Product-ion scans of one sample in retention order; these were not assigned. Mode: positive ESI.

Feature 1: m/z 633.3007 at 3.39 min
126.0914: 8
345.1808: 11
383.1271: 34
384.1334: 12
401.1363: 90
402.1392: 12
470.2686: 22
471.2720: 8
508.2104: 100
509.2111: 20
526.2241: 8
595.3466: 18
622.0328: 13
633.2955: 36

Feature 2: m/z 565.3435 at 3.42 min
118.0900: 9
166.0930: 9
299.1732: 44
300.1815: 100
301.1862: 20
422.2440: 8
423.2470: 8
424.2556: 10
425.2638: 17
426.2673: 11
441.2603: 11
563.3052: 8
563.3344: 14
565.3422: 21

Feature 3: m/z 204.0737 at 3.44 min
139.0544: 41
140.0527: 28
152.0586: 49
166.0641: 32
167.0725: 100
168.0534: 22
168.0781: 24
173.0142: 34
175.0255: 25
176.0348: 21
189.0089: 20
194.0593: 47
195.0701: 31
201.0292: 27

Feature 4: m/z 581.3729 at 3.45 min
126.0910: 8
150.0886: 6
180.1001: 9
246.0901: 7
289.1958: 6
293.1842: 6
329.1953: 6
331.2018: 47
332.2059: 10
443.1307: 6
456.2863: 100
457.2894: 35
458.2870: 7
581.3704: 64

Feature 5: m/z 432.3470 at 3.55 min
128.0693: 26
147.1197: 3
159.1148: 5
161.1342: 4
173.1316: 4
255.2114: 9
256.2129: 5
273.2209: 20
274.2295: 3
385.3082: 3
414.3395: 14
415.3442: 6
416.3424: 3
430.3304: 100

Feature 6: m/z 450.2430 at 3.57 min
128.0701: 24
140.1076: 3
161.1313: 4
250.1085: 3
255.2133: 10
256.2150: 3
273.2198: 8
274.2240: 2
310.1308: 4
325.1545: 61
326.1584: 12
430.3308: 100
431.3341: 48
432.3371: 8

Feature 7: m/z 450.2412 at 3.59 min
126.0910: 2
128.0692: 4
250.1086: 6
251.1166: 4
265.1330: 3
273.2195: 4
310.1303: 7
311.1371: 2
325.1541: 100
326.1574: 22
430.3314: 37
431.3363: 13
432.3367: 2
450.2364: 4

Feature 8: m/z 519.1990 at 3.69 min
107.0481: 32
209.0788: 15
261.1133: 11
311.1237: 11
356.1756: 10
367.1496: 49
368.1425: 16
398.3476: 11
400.1613: 19
413.1527: 11
473.1877: 100
474.1946: 48
475.2000: 20
516.2151: 12

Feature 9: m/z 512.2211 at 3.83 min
182.0860: 8
208.0981: 8
211.0854: 6
236.1098: 8
250.1231: 9
261.1050: 12
273.2102: 8
274.2256: 8
284.0998: 7
367.1458: 100
368.1471: 34
395.1408: 16
431.3418: 7
466.2164: 9

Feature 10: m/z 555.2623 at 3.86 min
180.0995: 3
190.0458: 3
198.1140: 3
295.1040: 3
344.1548: 3
358.1910: 3
374.1773: 3
430.3279: 4
437.2311: 4
483.2346: 3
511.2602: 3
527.2709: 4
553.2405: 6
555.2583: 100

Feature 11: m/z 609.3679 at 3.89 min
180.0717: 4
180.1024: 25
181.1058: 6
194.1162: 4
303.1688: 13
358.1865: 5
359.1971: 81
360.1994: 18
466.2120: 4
484.2789: 100
485.2832: 32
486.2774: 7
607.3491: 4
609.3661: 48

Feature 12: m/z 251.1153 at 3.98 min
107.0353: 3
134.0455: 60
135.0508: 4
150.0006: 4
152.0573: 3
165.0229: 20
166.0264: 2
167.0246: 5
182.0493: 100
183.0515: 11
184.0461: 4
194.0491: 7

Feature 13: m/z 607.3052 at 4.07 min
148.0734: 10
180.1022: 11
202.0854: 8
315.1671: 14
321.1547: 32
322.1613: 45
323.1701: 30
446.2414: 53
447.2466: 38
448.2574: 49
449.2568: 12
527.3303: 9
571.3234: 100
572.3312: 37

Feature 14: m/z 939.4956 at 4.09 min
155.0744: 10
199.0910: 8
253.2000: 8
274.0878: 7
425.2662: 19
446.2451: 8
490.3475: 10
549.3386: 72
550.3475: 31
571.2108: 12
571.2689: 8
571.3287: 100
572.3302: 46
922.4634: 8

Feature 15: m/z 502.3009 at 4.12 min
108.0577: 3
165.0962: 4
216.1183: 3
226.1617: 3
267.1448: 3
294.9820: 3
345.1485: 8
382.3451: 100
383.3513: 38
384.3500: 4
426.2950: 3
502.2973: 37

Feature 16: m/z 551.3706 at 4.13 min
180.1023: 2
299.1748: 26
300.1823: 56
301.1892: 62
302.1928: 11
424.2590: 6
425.2657: 9
426.2741: 100
427.2781: 28
428.2816: 4
549.3430: 9

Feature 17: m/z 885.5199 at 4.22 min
156.0750: 6
180.1007: 9
343.1637: 17
344.1715: 7
456.2541: 10
468.2447: 33
469.2508: 14
581.3409: 6
593.3310: 26
594.3511: 9
760.4203: 30
761.4331: 12
883.4979: 6
885.5104: 100

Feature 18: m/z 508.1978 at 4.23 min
133.0652: 41
133.1057: 5
146.0585: 5
153.0573: 9
165.0547: 100
166.0568: 9
186.0875: 5
188.0732: 10
232.0979: 10
285.1125: 35
286.1180: 10
303.1290: 18
304.1279: 7
506.2539: 6

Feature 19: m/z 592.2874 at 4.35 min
255.1436: 8
299.0516: 24
345.1794: 8
407.2057: 8
420.2273: 15
421.2352: 25
430.3253: 22
452.3103: 22
464.2180: 9
466.2398: 11
467.2403: 14
512.3370: 100
513.3421: 49
592.2955: 10

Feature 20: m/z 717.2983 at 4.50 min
224.0681: 7
225.1370: 7
226.1476: 13
253.1686: 7
267.1650: 6
299.1227: 8
454.1325: 7
563.2685: 20
564.2398: 7
564.2758: 8
579.2751: 8
581.2688: 8
622.0352: 10
717.2946: 100

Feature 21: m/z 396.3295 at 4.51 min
98.0966: 5
105.0641: 4
119.0860: 4
123.0451: 6
148.9772: 4
155.0759: 4
169.1137: 5
173.1367: 4
189.0956: 4
255.0650: 4
319.1974: 4
332.1455: 6
337.2017: 5
396.3250: 100

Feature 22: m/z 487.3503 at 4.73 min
121.0646: 4
147.1167: 4
161.0949: 5
161.1318: 7
165.0905: 5
178.1220: 5
255.2102: 28
273.2206: 43
383.2937: 28
401.3038: 4
412.3202: 32
430.3305: 100
431.3343: 6
472.3413: 16

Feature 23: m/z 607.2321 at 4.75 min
180.1002: 7
263.1343: 4
279.1288: 3
299.1402: 5
303.1943: 4
315.0480: 100
316.0533: 18
329.1516: 4
331.1664: 7
464.1970: 3
480.2466: 5
482.1290: 3
484.2444: 10
485.2479: 4

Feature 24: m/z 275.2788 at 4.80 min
88.0738: 9
102.0692: 3
102.0948: 12
106.0860: 23
107.0839: 4
185.9192: 5
190.1130: 4
212.2425: 8
230.2075: 3
230.2466: 17
231.2430: 4
256.2630: 100
257.2655: 15
275.2769: 69

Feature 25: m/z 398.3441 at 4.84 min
98.0965: 1
398.3408: 100

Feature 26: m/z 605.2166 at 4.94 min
126.0919: 3
315.0489: 16
316.0526: 3
329.0309: 2
366.1679: 2
406.0943: 4
407.0988: 2
478.1091: 2
479.1185: 7
480.1277: 100
481.1334: 27
482.1271: 4
605.2156: 4

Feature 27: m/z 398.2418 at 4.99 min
95.0872: 11
109.1036: 13
115.9570: 9
131.0865: 11
133.9693: 9
149.9813: 9
173.1306: 9
180.1051: 10
193.0809: 9
257.2082: 34
337.2076: 11
373.9618: 10
380.3257: 9
396.3251: 100

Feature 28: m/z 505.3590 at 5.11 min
180.1073: 5
241.1680: 6
242.1747: 2
255.1834: 64
256.1921: 100
257.1971: 17
366.2541: 3
380.2678: 14
381.2740: 15
382.2802: 10
503.3406: 4
505.3522: 16

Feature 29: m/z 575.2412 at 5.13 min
141.0733: 7
201.0471: 7
239.0858: 6
240.0953: 8
330.0945: 100
331.1056: 12
429.1939: 10
446.2342: 8
450.1568: 82
451.1563: 27
452.1425: 7
462.2064: 7
572.0303: 11
573.3101: 10

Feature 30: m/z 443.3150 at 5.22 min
97.1038: 6
112.0485: 7
123.0423: 7
137.0688: 15
141.0708: 6
147.1146: 10
156.0807: 5
165.1342: 6
189.1282: 12
240.1016: 8
258.0681: 7
319.1805: 10
353.0500: 7
443.3171: 100

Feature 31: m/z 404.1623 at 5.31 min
105.0531: 6
107.0862: 7
117.9604: 10
121.0645: 9
145.0997: 10
259.0865: 100
260.0899: 21
277.0942: 60
278.0977: 16
287.0773: 10
305.0868: 9
333.9526: 7
339.2184: 14
401.2776: 8

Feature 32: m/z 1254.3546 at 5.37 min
129.1022: 19
155.0724: 24
187.1074: 100
188.1077: 12
209.0892: 8
242.1888: 6
298.1406: 20
316.1455: 17
428.2550: 7
499.2910: 13
646.3649: 8
1148.5908: 7
1192.2944: 9
1254.3578: 40

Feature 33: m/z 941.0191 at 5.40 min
84.0815: 3
86.0978: 3
102.0547: 3
129.1017: 12
181.0943: 3
187.1074: 100
188.1105: 9
209.0909: 13
242.1853: 4
298.1393: 8
316.1520: 4
428.2518: 3
499.2875: 4
646.3591: 4

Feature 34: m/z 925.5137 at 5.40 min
120.0771: 5
129.1017: 9
181.0975: 4
187.1071: 100
188.1099: 15
209.0919: 10
298.1377: 8
472.3015: 5
473.3146: 4
499.2852: 10
612.3776: 5
683.3954: 4
922.0093: 9
923.0264: 4

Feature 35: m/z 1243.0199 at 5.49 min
129.1007: 17
141.0516: 11
155.0699: 21
187.1081: 100
188.1105: 18
199.0965: 9
209.0898: 13
298.1398: 19
316.1534: 25
612.3741: 14
649.2793: 10
650.2740: 12
651.2835: 28
1243.0142: 18

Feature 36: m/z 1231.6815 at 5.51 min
141.0515: 11
155.0705: 30
199.0993: 8
349.1386: 11
367.1510: 9
456.2198: 22
457.2172: 6
510.1773: 5
510.2301: 28
511.2377: 15
635.3115: 100
636.3164: 46
637.3047: 9
1231.6799: 39

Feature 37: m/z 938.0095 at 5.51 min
129.1008: 13
180.1010: 6
187.1082: 100
188.1076: 13
209.0914: 13
242.1859: 7
298.1367: 7
300.1576: 5
316.1523: 5
471.3089: 5
499.2789: 6
510.2344: 7
619.3483: 7
635.3201: 6

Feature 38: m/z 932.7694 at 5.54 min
129.1010: 12
136.0742: 4
181.0979: 5
187.0773: 4
187.1073: 100
188.1133: 11
209.0924: 14
242.1818: 3
298.1377: 7
316.1489: 7
481.2747: 4
499.2915: 8
500.2912: 4
612.3729: 4

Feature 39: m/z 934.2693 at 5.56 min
129.1024: 18
187.1074: 100
188.1156: 7
189.1151: 4
201.1227: 4
209.0923: 13
215.1404: 8
242.1834: 6
298.1471: 4
316.1467: 4
422.1503: 4
456.2409: 4
488.2616: 4
499.2834: 5

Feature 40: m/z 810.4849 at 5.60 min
149.1299: 11
177.1631: 9
178.0838: 15
196.0965: 50
201.1596: 10
205.2006: 9
235.1707: 12
261.1836: 12
354.1162: 100
355.1223: 25
356.1198: 9
372.1281: 30
413.2625: 10
810.4789: 85

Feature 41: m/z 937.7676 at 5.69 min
104.0709: 6
129.1039: 9
155.0725: 11
185.1313: 5
201.1230: 100
202.1236: 16
242.1857: 6
258.1403: 6
259.0926: 7
311.1686: 5
352.1855: 5
379.2270: 5
499.2842: 6
511.3469: 5

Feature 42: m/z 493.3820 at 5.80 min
165.0889: 11
173.1046: 9
175.1542: 6
205.1198: 5
313.2031: 5
457.3565: 52
458.3600: 12
460.1821: 5
473.3419: 13
475.3699: 100
476.3662: 45
491.2606: 9
491.3581: 5
493.3779: 85

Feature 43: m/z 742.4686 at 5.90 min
121.1034: 9
165.0529: 5
285.2402: 7
286.1423: 5
301.1577: 4
308.1242: 21
398.2428: 6
421.1621: 5
453.1747: 4
457.3292: 100
458.3289: 30
459.2195: 4
459.3459: 10
739.4357: 5

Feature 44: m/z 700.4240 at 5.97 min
159.0920: 2
283.1151: 3
286.1434: 5
307.1818: 3
308.1260: 100
309.1288: 16
310.1365: 3
398.2427: 5
413.2290: 3
415.2393: 2
415.2805: 11
417.2894: 2
567.2937: 3
700.4268: 2

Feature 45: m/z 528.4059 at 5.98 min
130.0866: 54
322.3081: 89
323.3058: 18
324.3181: 14
352.1799: 12
385.3413: 100
386.3463: 17
411.1941: 14
428.2002: 19
429.2041: 19
446.2147: 39
447.2104: 13
486.3876: 13
528.4023: 58

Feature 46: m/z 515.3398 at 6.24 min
104.1078: 11
124.9979: 8
137.0599: 4
146.9839: 4
184.0726: 100
185.0760: 9
333.2404: 4
351.2493: 22
497.3199: 18
498.3213: 5
499.3286: 8
512.3334: 5
513.3369: 7
515.3342: 71

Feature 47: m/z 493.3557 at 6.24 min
95.0847: 3
137.0949: 5
164.0809: 8
165.0908: 100
166.0944: 15
184.0723: 92
185.0786: 7
203.1074: 5
205.1224: 9
311.2623: 4
456.3200: 9
457.3236: 3
474.3325: 4
475.3330: 3

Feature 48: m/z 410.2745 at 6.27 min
84.0834: 8
137.1001: 5
155.0110: 11
175.1107: 6
219.0761: 4
238.2522: 100
239.2554: 18
256.2651: 18
257.2621: 5
309.2542: 5
322.3094: 8
336.2281: 7
339.2166: 4
410.2710: 5

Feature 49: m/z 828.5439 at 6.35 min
216.0640: 6
268.2627: 5
299.2578: 100
300.2595: 16
301.2679: 3
379.2247: 8
380.2234: 3
411.2433: 2
422.2657: 16
423.2692: 3
437.1953: 3
440.2737: 37
441.2809: 11

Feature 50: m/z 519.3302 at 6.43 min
86.0958: 5
95.0879: 5
104.1091: 16
125.0001: 8
184.0727: 100
201.1274: 4
211.0947: 3
265.1874: 4
266.2821: 3
311.2751: 4
382.2853: 4
457.2293: 5
458.2374: 8
517.3572: 19

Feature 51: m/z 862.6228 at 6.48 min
197.0781: 3
226.2294: 3
268.2636: 7
269.2742: 4
299.2572: 100
300.2621: 20
379.2179: 11
422.2673: 14
423.2684: 7
437.1986: 6
440.2215: 3
440.2776: 58
441.2802: 7
442.2851: 6

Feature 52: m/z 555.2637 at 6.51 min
138.0594: 4
147.0420: 4
165.0874: 7
174.1003: 6
180.1074: 6
200.0798: 9
217.1037: 4
256.1321: 13
320.2923: 16
435.1877: 6
511.2312: 8
517.3905: 6
537.2404: 5
555.2603: 100

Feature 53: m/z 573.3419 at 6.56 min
146.0579: 13
148.0738: 21
202.0837: 100
203.0881: 10
235.1159: 14
273.2210: 14
281.1659: 10
315.1701: 42
316.1750: 15
327.1693: 12
343.9797: 6
412.3224: 17
514.3948: 15
515.3943: 8

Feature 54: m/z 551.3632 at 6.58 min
124.0768: 5
136.1113: 50
137.1139: 5
165.0929: 6
180.1017: 100
181.1080: 14
259.1793: 29
260.1827: 7
299.1766: 4
300.1800: 15
301.1850: 9
426.2764: 9
427.2780: 4
516.3839: 7

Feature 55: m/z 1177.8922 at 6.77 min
339.2669: 6
357.2776: 100
358.2811: 25
359.2840: 3
375.2881: 17
376.2920: 4
767.5809: 2
785.5914: 11
786.5954: 5

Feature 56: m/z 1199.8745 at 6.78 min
415.2810: 100
416.2845: 24
417.2882: 3
433.2921: 5
807.5734: 11
808.5779: 6

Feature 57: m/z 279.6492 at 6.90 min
104.1074: 42
112.9895: 25
124.9984: 25
130.9962: 15
136.9292: 24
154.9408: 16
162.9462: 20
172.9523: 35
180.9576: 17
184.0727: 100
190.9614: 28
198.9652: 14
216.9789: 38
228.9778: 25

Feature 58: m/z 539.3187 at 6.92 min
86.0970: 4
95.0866: 3
104.1062: 42
146.9810: 18
184.0716: 7
240.0945: 4
319.1922: 3
337.2059: 8
337.2753: 19
473.1959: 9
483.2478: 100
484.2478: 6
502.3301: 11
503.3254: 3

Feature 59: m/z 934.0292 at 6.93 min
104.1066: 29
184.0715: 11
260.1613: 8
274.0839: 14
343.1421: 12
371.1370: 35
456.2256: 11
483.2481: 56
484.2248: 43
485.2216: 13
520.3372: 10
542.3196: 100
543.3220: 36
597.3065: 22

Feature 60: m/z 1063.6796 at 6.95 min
104.1070: 32
105.1128: 5
155.0660: 9
184.0712: 43
185.0767: 6
483.2466: 7
502.3209: 6
503.3310: 5
520.3376: 100
521.3404: 16
542.3215: 13
544.3365: 75
545.3411: 22
566.3362: 4

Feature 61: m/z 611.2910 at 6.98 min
93.0707: 4
104.1059: 5
121.0631: 4
181.0826: 6
184.0749: 10
215.0643: 6
221.1077: 4
237.1118: 4
253.1106: 4
341.1453: 4
356.9827: 4
539.9977: 4
552.2708: 6
611.2853: 100

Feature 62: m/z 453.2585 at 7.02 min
98.9834: 5
105.0689: 3
109.1008: 4
137.0947: 2
155.0104: 6
163.1487: 3
187.1484: 3
201.1596: 3
219.1402: 3
239.2352: 6
257.2418: 3
282.2748: 18
313.2704: 100
314.2767: 16

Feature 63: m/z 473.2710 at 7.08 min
165.0889: 11
190.9608: 12
195.0007: 16
228.9767: 14
246.9880: 12
270.9250: 10
308.9417: 26
313.2700: 68
364.9701: 13
415.2191: 15
431.1775: 11
433.2294: 100
449.1946: 38
467.2095: 10

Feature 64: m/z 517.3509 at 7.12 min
104.1059: 18
124.9978: 5
146.9807: 17
184.0710: 100
185.0742: 3
313.2720: 19
314.2751: 4
337.2695: 3
459.2465: 8
460.2549: 2
502.3267: 4
515.3329: 4
517.3439: 24

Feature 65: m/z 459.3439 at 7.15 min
97.0980: 7
105.1097: 6
145.0998: 7
149.0923: 12
151.0749: 9
165.0920: 40
175.1470: 11
177.1603: 12
179.0685: 9
203.1065: 6
206.1235: 7
425.3380: 6
457.3299: 16
459.3385: 100

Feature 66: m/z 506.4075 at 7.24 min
104.1058: 100
105.1105: 4
132.1006: 30
133.1036: 3
184.0719: 3

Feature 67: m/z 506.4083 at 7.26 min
104.1059: 100
105.1086: 5
132.1001: 30
165.0886: 2

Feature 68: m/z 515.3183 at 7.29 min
104.1060: 42
146.9808: 18
184.0720: 8
216.9759: 8
240.0971: 5
313.2696: 27
334.9566: 4
415.2180: 4
449.1897: 5
459.2427: 100
460.2469: 5
478.2568: 4
478.3224: 14
479.3291: 4

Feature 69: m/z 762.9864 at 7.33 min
86.0944: 7
104.1061: 100
184.0697: 40
240.0971: 6
313.2700: 10
459.2420: 29
460.2581: 4
478.2588: 6
478.3224: 20
496.3365: 21
497.3344: 7
515.3075: 8
518.3107: 21
519.3207: 6

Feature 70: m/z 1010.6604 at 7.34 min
104.1053: 77
105.1091: 9
155.0622: 4
184.0701: 17
313.2716: 4
459.2419: 37
460.2433: 13
478.3204: 3
496.3288: 29
497.3389: 7
510.3466: 5
518.3134: 100
519.3210: 23
520.3312: 4

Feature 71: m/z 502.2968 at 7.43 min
120.9643: 12
132.0993: 12
184.0674: 11
185.0772: 18
194.9998: 27
337.2626: 14
339.2801: 35
379.2794: 11
441.2319: 13
459.2396: 100
460.2401: 22
499.3699: 15
500.3336: 14
500.3658: 22

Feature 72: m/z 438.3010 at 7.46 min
107.0841: 3
155.0083: 6
165.0861: 3
266.2790: 100
267.2828: 20
284.2887: 19
285.2884: 4
364.2506: 5

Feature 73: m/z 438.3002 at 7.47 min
155.0071: 4
266.2785: 100
267.2826: 17
284.2894: 23
285.2924: 4
364.2484: 3
420.2772: 2

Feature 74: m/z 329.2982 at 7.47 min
96.0829: 15
111.0779: 15
120.0787: 16
121.0984: 31
131.0470: 23
133.0917: 15
160.0955: 62
161.1292: 17
171.1197: 17
173.1002: 31
183.0990: 15
282.3090: 23
283.3075: 16
310.3028: 100

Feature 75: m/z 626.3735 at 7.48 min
292.2940: 4
413.9724: 3
416.9659: 2
456.9826: 4
476.9872: 3
477.9815: 3
478.9865: 4
540.9963: 11
542.0039: 4
559.0071: 5
622.0291: 6
622.9461: 4
623.0212: 100
624.0199: 27

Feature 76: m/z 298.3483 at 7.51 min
121.0997: 3
132.9949: 5
147.0901: 3
156.1728: 6
158.1860: 61
159.0608: 4
184.2021: 9
185.2056: 4
186.1813: 3
186.2174: 100
187.2233: 14
282.3128: 3

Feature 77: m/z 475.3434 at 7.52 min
107.0806: 5
109.0985: 6
135.1166: 8
136.1199: 6
137.0950: 6
147.1149: 7
165.0875: 100
166.0893: 20
173.1274: 5
177.0291: 8
191.1016: 6
203.1020: 6
205.1165: 15
460.3411: 5

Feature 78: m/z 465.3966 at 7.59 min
149.0932: 100
150.0969: 10
165.0893: 2
174.1033: 4
175.1092: 12
189.1238: 72
190.1274: 11
203.1392: 10
296.2914: 4
327.2839: 15
411.3587: 4
412.3635: 3

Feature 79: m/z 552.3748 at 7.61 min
137.0571: 8
151.0726: 100
152.0759: 12
163.0714: 10
165.0886: 14
166.0869: 7
177.0879: 16
191.1019: 47
192.1069: 7
205.1184: 29
219.1451: 7
228.9758: 6
413.3386: 22
414.3349: 7

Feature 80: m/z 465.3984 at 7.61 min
109.0979: 3
149.0939: 100
150.0969: 9
163.1106: 2
165.0862: 2
175.1072: 16
189.1233: 93
190.1289: 13
191.1304: 3
203.1415: 12
204.1436: 3
327.2805: 13
411.3533: 5

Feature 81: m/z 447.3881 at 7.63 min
109.1023: 4
133.1011: 7
135.0731: 4
149.0935: 100
150.0982: 14
151.0720: 10
165.0854: 6
175.1080: 13
189.1261: 66
190.1254: 14
203.1425: 8
204.1442: 6
339.2088: 5
445.3000: 10

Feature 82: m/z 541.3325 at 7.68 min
104.1038: 50
140.0405: 6
146.9796: 25
165.0866: 29
166.0950: 9
184.0693: 14
339.2847: 24
444.3517: 28
445.3485: 9
485.2563: 100
486.2482: 7
504.3357: 14
538.4204: 6
539.3134: 7

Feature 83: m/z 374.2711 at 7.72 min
95.0828: 3
107.0483: 9
117.0659: 3
123.0422: 100
124.0447: 7
133.0610: 3
137.0594: 3
145.0626: 2
147.0801: 5
149.0578: 15
163.0727: 12
177.0878: 4
203.1089: 2
301.1745: 11

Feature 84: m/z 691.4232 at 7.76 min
97.0631: 3
123.0415: 5
175.1432: 5
184.0771: 4
217.1591: 3
235.1687: 4
257.1479: 100
258.1483: 16
275.1620: 7
344.2242: 4
354.3188: 3
357.1992: 74
358.2020: 8
394.2877: 3

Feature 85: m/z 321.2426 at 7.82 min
109.0641: 5
109.1021: 6
122.0731: 3
123.0801: 5
137.0987: 3
149.0921: 4
150.1367: 3
151.1093: 100
152.1118: 14
162.1371: 3
177.1297: 3
179.1409: 11
225.8841: 3
265.1758: 3

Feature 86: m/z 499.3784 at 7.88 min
86.0980: 15
104.1045: 12
165.1607: 10
184.0694: 100
185.0753: 30
337.2641: 77
338.2675: 16
351.1878: 12
385.3075: 10
415.3130: 20
469.3575: 47
470.3595: 27
497.3138: 12
497.3542: 22

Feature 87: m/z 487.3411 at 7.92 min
163.0773: 3
169.1014: 3
199.1040: 3
211.1078: 4
255.1970: 3
273.1577: 3
290.1574: 3
337.2653: 12
338.2653: 6
358.1580: 3
369.2765: 4
375.8570: 3
485.4225: 4
487.3339: 100

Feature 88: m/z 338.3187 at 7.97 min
254.2790: 3
268.2959: 100
269.2986: 19
310.3169: 4

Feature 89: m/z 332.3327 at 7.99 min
91.0544: 52
92.0579: 5
240.2652: 100
241.2682: 17

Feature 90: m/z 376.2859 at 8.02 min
107.0475: 4
123.0421: 100
124.0454: 5
133.0640: 2
137.0618: 4
145.0630: 4
147.0801: 3
149.0574: 10
150.0628: 2
163.0734: 14
164.0778: 2
285.1825: 3
303.1951: 5
376.2813: 16

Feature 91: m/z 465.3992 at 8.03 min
123.1168: 4
147.1140: 4
149.0943: 100
150.0970: 11
155.0108: 4
175.1102: 16
189.1253: 96
190.1269: 14
201.1275: 3
203.1403: 13
205.1527: 5
292.2958: 12
310.3049: 4
411.3512: 5

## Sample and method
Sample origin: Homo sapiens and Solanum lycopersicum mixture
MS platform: maXis
Material: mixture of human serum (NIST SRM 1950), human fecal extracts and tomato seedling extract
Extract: 70/30 methanol/water, SPE Oasis HLB
Serum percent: 25
Title: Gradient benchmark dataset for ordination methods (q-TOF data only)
